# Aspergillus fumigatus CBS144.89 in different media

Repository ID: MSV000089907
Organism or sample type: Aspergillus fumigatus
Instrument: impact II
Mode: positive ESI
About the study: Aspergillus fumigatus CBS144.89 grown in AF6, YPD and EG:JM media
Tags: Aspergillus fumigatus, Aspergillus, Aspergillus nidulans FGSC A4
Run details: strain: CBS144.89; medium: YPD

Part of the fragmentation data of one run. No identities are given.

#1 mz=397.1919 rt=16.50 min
#m/e	rel. int.
310.1580	999
313.1660	510
311.1622	448
315.1617	327
169.9960	315
308.1617	300
212.0458	279
266.1666	270
184.0140	260
141.9527	221
226.0623	208
335.1883	206
195.1187	202
319.1726	193
254.0923	176
329.1731	173
397.1899	165
240.0790	162
214.9961	161
188.0113	153
296.1402	153
268.1116	150
209.1112	138
331.1750	138
316.8634	131
328.1660	129
312.1656	127
265.9135	122

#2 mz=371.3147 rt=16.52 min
#m/e	rel. int.
227.1234	999
240.0759	449
198.0286	279
129.0486	271
327.2083	268
254.0938	256
165.0867	246
253.9976	234
226.0605	227
355.0705	204
368.3888	186
212.0452	171
256.2582	165
228.1276	150
147.0575	143
207.0965	142
169.9986	140
310.1581	135
329.0039	127
328.0104	124
328.1682	122
330.8533	117
215.9751	113
268.1121	113
241.1763	106
311.1633	106
255.0686	105
369.3941	103

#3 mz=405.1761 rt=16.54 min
#m/e	rel. int.
169.9990	999
212.0469	822
184.0124	754
226.0591	674
347.2049	668
240.0781	605
221.0625	577
198.0312	480
281.1156	480
210.0294	462
310.1573	451
325.1392	422
271.1010	417
267.1288	411
179.0130	400
316.7442	394
155.9799	388
288.9029	371
339.7232	371
263.8153	365
142.0021	360
146.0247	360
220.9454	360
213.0403	354
356.1522	354
190.9623	348
245.1222	348
257.0307	348

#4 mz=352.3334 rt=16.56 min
#m/e	rel. int.
227.1982	999
280.1285	655
152.0769	577
197.9597	500
127.0874	494
139.9606	444
143.1177	405
171.1523	383
168.9741	377
166.9988	361
130.1100	355
212.8827	350
159.0569	344
181.9297	339
214.8002	339
228.2001	339
154.9954	333
245.2171	333
174.0309	328
247.0066	328
125.9110	322
178.0680	322
205.1802	322
172.0334	316
173.8705	311
199.1824	311
216.9874	311
266.8431	311

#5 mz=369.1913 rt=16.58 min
#m/e	rel. int.
227.1238	999
240.0767	544
226.0598	437
212.0461	383
254.0919	339
129.0485	266
198.0286	245
184.0129	225
268.1068	200
253.9949	183
215.9729	165
271.1277	163
147.0584	156
228.1296	153
327.2094	134
130.0506	127
230.0835	124
292.7892	123
311.3149	120
328.1689	110
198.0012	109
242.9794	109
165.0897	106
282.1255	106
251.8879	105
271.1523	105
345.2212	103
364.2322	103

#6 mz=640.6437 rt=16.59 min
#m/e	rel. int.
329.3220	999
311.3101	518
605.4263	391
312.3134	314
507.3192	302
607.4330	257
387.3052	244
405.3213	215
508.3188	183
313.2914	150
331.3008	150
330.3246	146
133.0426	143
406.3227	139
606.4313	133
608.4288	131
403.3481	129
371.3145	117
385.3304	103
346.8981	101
599.2380	86
632.2697	81
373.3171	79
623.4359	79
308.9861	78
388.3138	78
443.9323	77
552.1232	76

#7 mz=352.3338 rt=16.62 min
#m/e	rel. int.
227.1981	999
199.9732	767
228.2013	589
171.1503	576
281.1392	549
229.8722	522
225.0396	503
239.2170	490
246.8255	490
219.9674	483
245.2250	483
293.1992	476
143.1198	470
239.8339	450
238.8275	437
178.0826	430
184.9206	430
191.9638	430
242.0823	430
265.1183	430
232.9562	410
142.1061	404
193.9883	404
247.9195	404
267.1260	404
160.9839	397
249.8612	397
289.1364	397

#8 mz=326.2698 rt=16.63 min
#m/e	rel. int.
285.2767	999
174.9871	493
183.0968	446
279.0909	382
286.2789	289
267.2649	250
242.7971	155
310.1261	152
246.8596	150
311.1311	146
211.1411	135
309.2945	135
283.8196	133
285.8220	128
303.2869	125
311.3097	119
280.0926	111
244.7916	99
244.0592	98
293.2082	98
240.8049	97
205.9844	96
268.2624	89
175.1283	88
129.1012	87
309.2225	84
287.1227	83
127.0878	80

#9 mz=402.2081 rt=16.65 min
#m/e	rel. int.
310.1576	999
335.1917	617
259.1526	606
363.1606	521
321.1572	432
213.0699	421
354.9946	375
293.0426	368
322.1691	360
319.1759	357
185.0758	353
347.2039	350
355.1927	346
346.9528	328
369.2983	321
383.2242	321
312.1715	314
240.0767	307
339.1920	307
381.1743	307
346.1731	282
273.0963	278
285.8886	275
291.0482	271
321.6608	268
337.1832	268
378.2166	250
266.1632	246

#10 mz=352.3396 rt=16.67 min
#m/e	rel. int.
227.1973	999
219.9740	753
137.0402	571
159.1317	506
233.8475	500
176.9825	487
199.9763	480
268.0021	474
214.8695	454
115.0876	441
172.9739	441
182.0327	441
280.1326	441
299.2353	435
173.9015	422
197.0263	422
172.8560	409
200.2119	409
225.8365	409
240.9669	396
208.0018	389
226.8465	389
139.1424	383
228.1983	383
244.7914	383
218.1045	376
152.0074	370
267.1422	370

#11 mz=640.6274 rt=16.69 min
#m/e	rel. int.
640.6342	999
329.3213	216
311.3116	124
507.3193	79
312.3122	65
605.4269	56
330.3247	48
606.4358	48
149.0391	45
388.3123	40
387.3092	40
372.3174	33
133.0438	31
211.1395	29
313.2930	27
405.3253	26
371.3163	23
385.3334	23
331.3008	23
195.0951	20
607.4246	19
530.6739	19
508.3201	17
637.2781	17
387.2394	17
597.0669	16
404.3426	16
563.6926	16

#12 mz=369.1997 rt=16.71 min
#m/e	rel. int.
227.1235	999
215.9730	424
240.0791	396
355.0692	279
254.0930	272
226.0601	266
328.1667	230
294.1254	219
228.1282	218
327.2127	176
212.0465	162
268.1130	160
271.1267	155
253.9929	145
345.2198	145
364.1894	137
268.8593	136
310.1585	135
147.0604	127
283.1290	127
239.2292	122
165.0873	120
355.2350	120
288.8441	113
244.0727	112
155.9817	110
129.0491	109
282.1078	109

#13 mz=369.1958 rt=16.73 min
#m/e	rel. int.
227.1246	999
268.1086	298
226.0614	284
129.0480	215
240.0767	192
215.9735	185
212.0447	164
165.0867	152
184.0137	147
253.9975	141
228.1270	123
147.0609	121
310.1575	109
349.8745	109
198.0279	107
213.0476	106
327.2043	102
354.8747	97
225.0428	95
249.8559	94
185.0526	89
366.1729	86
266.8447	85
201.9859	82
324.8050	82
238.0618	79
366.2866	79
216.9989	78

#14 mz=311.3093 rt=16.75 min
#m/e	rel. int.
256.2603	999
279.2305	894
254.8669	581
292.0986	441
217.0776	309
274.0887	274
272.8757	254
297.2402	231
237.2188	203
123.1143	201
226.0653	185
267.0518	183
169.1901	171
255.8655	171
195.9573	166
272.0323	166
291.1912	166
311.3104	166
195.1698	162
275.0602	160
254.2437	158
169.0934	154
248.9527	154
271.9689	154
202.1628	148
263.1481	148
283.7227	148
277.2109	146

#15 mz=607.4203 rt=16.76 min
#m/e	rel. int.
310.1558	999
566.4020	450
584.4075	435
471.7720	282
516.8337	245
602.4227	245
312.1717	242
560.1540	239
603.4202	233
605.4294	233
356.0672	227
569.1156	218
401.0969	215
571.1767	202
570.9333	199
311.1635	196
378.9131	196
461.0433	193
603.2692	193
488.8450	190
587.1897	190
297.0821	187
425.0681	187
433.9218	187
534.8698	187
160.0904	184
568.2226	184
511.0099	181

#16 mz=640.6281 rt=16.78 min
#m/e	rel. int.
640.6330	999
311.3115	142
329.3221	117
371.3169	75
605.4291	70
507.3177	63
312.3127	59
606.4283	46
133.0448	34
330.3273	28
607.4276	25
405.3230	23
309.2980	20
211.1377	20
372.3183	17
406.3207	17
471.1316	17
550.6857	15
508.3208	15
387.3133	15
311.2877	14
313.2917	14
551.9917	14
385.3294	14
608.4363	14
386.3361	13
579.1618	13
597.1370	13

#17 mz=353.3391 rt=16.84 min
#m/e	rel. int.
329.3217	999
311.3108	859
330.3244	238
312.3132	235
353.3406	123
227.2155	57
309.2960	51
143.1200	47
313.3122	43
213.2000	41
241.2318	41

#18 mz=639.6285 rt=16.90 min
#m/e	rel. int.
311.3110	999
329.3210	585
133.0433	348
312.3128	269
149.0386	261
119.0281	245
135.0241	160
331.3000	160
330.3235	150
120.0307	147
127.0875	135
371.3147	135
199.1835	122
129.1045	121
189.1614	116
310.2972	111
241.2314	107
227.2148	102
639.6312	97
207.9434	96
339.1954	95
213.2044	91
295.2787	91
443.1194	89
310.1540	87
485.9383	87
260.2440	83
461.4815	82

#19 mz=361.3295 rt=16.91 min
#m/e	rel. int.
358.9782	999
325.2910	597
358.2508	320
227.0563	302
279.2142	279
281.7769	258
232.0583	240
283.2606	213
323.0217	213
327.2853	208
340.2415	208
198.0024	206
298.9945	201
275.8721	199
238.8796	194
295.0414	190
227.1954	185
265.9430	178
323.8994	171
195.9527	167
248.9721	167
283.0385	167
343.1659	167
205.0460	160
235.0109	160
329.2651	158
211.0616	155
323.2231	155

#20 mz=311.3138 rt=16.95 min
#m/e	rel. int.
256.2600	999
165.8678	596
164.8705	591
168.8614	467
192.0562	370
191.0127	365
263.1534	333
166.9676	328
230.9451	328
180.8400	322
183.8564	317
195.1733	317
260.0836	311
147.0618	306
238.0949	306
308.8961	306
111.0402	301
194.9530	290
136.0324	285
160.9833	285
222.1524	285
248.0369	285
116.0628	279
211.0017	279
237.9820	279
273.8763	279
276.0530	279
209.8815	274

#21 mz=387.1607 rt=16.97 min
#m/e	rel. int.
149.0178	999
129.0478	432
167.0277	387
147.0587	350
241.1769	301
259.1886	272
310.1562	229
242.1824	150
355.0698	137
346.1724	127
243.1899	120
307.1675	120
314.8685	120
255.0983	114
223.0608	112
291.0120	111
317.8213	108
198.0294	107
279.1570	107
287.9810	97
370.0783	97
351.1987	96
202.9621	94
290.9767	93
330.9365	92
373.1917	92
370.6826	90
335.8741	89

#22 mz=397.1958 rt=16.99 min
#m/e	rel. int.
310.1562	999
141.9529	762
195.1181	481
313.1642	466
254.0930	438
184.0131	396
226.0610	389
311.1588	319
319.1702	288
212.0451	280
186.0191	275
331.1770	275
329.1757	267
333.1715	243
393.2964	241
354.9886	235
291.0446	229
312.1661	212
282.1278	199
162.9825	195
268.1066	193
240.0775	180
228.1279	174
159.9616	173
394.2267	173
353.8397	171
336.1741	167
255.1308	161

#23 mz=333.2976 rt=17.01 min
#m/e	rel. int.
295.1935	999
227.1968	553
164.8672	509
270.2774	455
192.9746	426
166.8956	397
121.0957	367
255.2302	367
137.0034	362
254.8654	358
171.8714	348
264.8228	343
211.1291	333
215.0158	333
247.1011	333
253.8959	333
179.9683	328
270.8912	328
148.0028	323
321.8843	309
216.0854	304
161.9936	299
198.8865	294
305.1518	294
199.8559	284
154.9973	279
218.9768	279
242.8296	279

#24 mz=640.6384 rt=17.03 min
#m/e	rel. int.
640.6337	999
311.3115	196
329.3210	182
605.4281	135
330.3247	62
507.3163	59
606.4338	56
388.3141	37
607.4265	37
312.3130	35
387.3077	33
371.3157	31
403.3399	26
406.3255	26
135.0232	25
149.0379	25
133.0440	22
385.3285	20
120.0273	17
405.3229	17
633.3644	17
313.2899	17
605.6722	17
498.7764	16
623.4365	15
384.8465	14
372.3156	14
373.3101	14
